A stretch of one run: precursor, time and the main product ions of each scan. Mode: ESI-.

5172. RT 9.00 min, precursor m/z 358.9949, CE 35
msms = [(61.988, 7), (68.995, 2), (92.995, 11), (204.989, 9), (232.985, 4), (254.986, 100), (274.992, 18), (278.987, 4), (294.999, 3), (298.976, 3), (318.980, 2)]

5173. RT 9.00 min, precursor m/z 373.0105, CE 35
msms = [(61.988, 9), (92.995, 3), (174.956, 7), (178.992, 11), (192.989, 5), (216.070, 5), (216.989, 5), (226.994, 4), (228.989, 100), (242.986, 20), (244.984, 5), (248.995, 78), (269.002, 40), (272.979, 5), (289.008, 10), (292.985, 5), (312.991, 4), (366.356, 4)]

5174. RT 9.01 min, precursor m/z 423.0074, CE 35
msms = [(55.057, 3), (61.988, 8), (104.129, 3), (129.928, 2), (150.946, 3), (218.983, 2), (228.989, 8), (248.996, 12), (256.985, 3), (266.987, 3), (276.990, 3), (278.986, 100), (279.990, 4), (298.992, 61), (318.999, 26), (339.004, 8), (342.981, 3), (362.988, 3)]

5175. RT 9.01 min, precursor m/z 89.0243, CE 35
msms = [(50.961, 14), (68.022, 13), (74.101, 12), (78.990, 15), (89.024, 100)]

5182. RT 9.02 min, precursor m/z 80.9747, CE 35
msms = [(70.539, 100)]

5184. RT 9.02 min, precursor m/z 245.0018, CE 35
msms = [(61.988, 19), (85.938, 9), (98.987, 9), (154.992, 33), (167.116, 10), (180.989, 49), (204.989, 100), (224.996, 45), (228.136, 9), (245.003, 12)]

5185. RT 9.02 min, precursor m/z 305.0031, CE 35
msms = [(92.996, 29), (146.961, 35), (149.990, 27), (150.004, 26), (150.011, 22), (154.992, 61), (161.002, 32), (174.956, 40), (178.992, 57), (181.008, 33), (192.988, 23), (201.015, 25), (216.989, 78), (220.984, 50), (236.996, 27), (244.985, 100), (264.991, 62), (296.967, 21)]

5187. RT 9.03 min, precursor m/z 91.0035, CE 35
msms = [(53.604, 96), (85.511, 100)]

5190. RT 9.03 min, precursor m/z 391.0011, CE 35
msms = [(61.988, 8), (102.956, 4), (116.995, 2), (119.947, 9), (216.989, 22), (244.984, 2), (255.233, 2), (264.991, 4), (266.986, 100), (267.989, 4), (286.992, 45), (287.996, 2), (306.999, 9), (330.981, 3)]

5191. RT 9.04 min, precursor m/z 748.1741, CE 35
msms = [(61.988, 20), (92.073, 14), (146.965, 12), (191.935, 12), (205.074, 12), (253.217, 16), (255.233, 16), (267.158, 12), (276.189, 12), (281.248, 27), (323.118, 11), (418.773, 12), (488.098, 13), (577.190, 13), (617.202, 15), (660.215, 14), (704.149, 59), (748.174, 100)]

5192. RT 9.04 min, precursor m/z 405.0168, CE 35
msms = [(61.988, 18), (92.995, 10), (112.940, 7), (190.992, 7), (204.989, 20), (240.989, 100), (254.986, 48), (256.985, 8), (260.996, 93), (270.981, 7), (281.002, 90), (284.980, 6), (300.991, 7), (301.008, 22), (304.985, 6), (320.979, 11), (321.014, 9), (324.990, 6)]

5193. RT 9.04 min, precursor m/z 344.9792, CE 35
msms = [(61.988, 9), (68.995, 4), (104.939, 4), (130.992, 9), (168.989, 16), (177.203, 5), (218.987, 5), (220.985, 5), (221.002, 5), (240.989, 5), (256.984, 6), (280.983, 100), (304.983, 25), (305.001, 5), (319.922, 4)]

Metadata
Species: Vibrio cholerae
Instrument: Thermo Fusion Orbitrap
Method: rp neg
Strain: N16961 background
Genotype: wild type
Material: bacterial cells
Sample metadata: sample source: Bacterial origin
Study: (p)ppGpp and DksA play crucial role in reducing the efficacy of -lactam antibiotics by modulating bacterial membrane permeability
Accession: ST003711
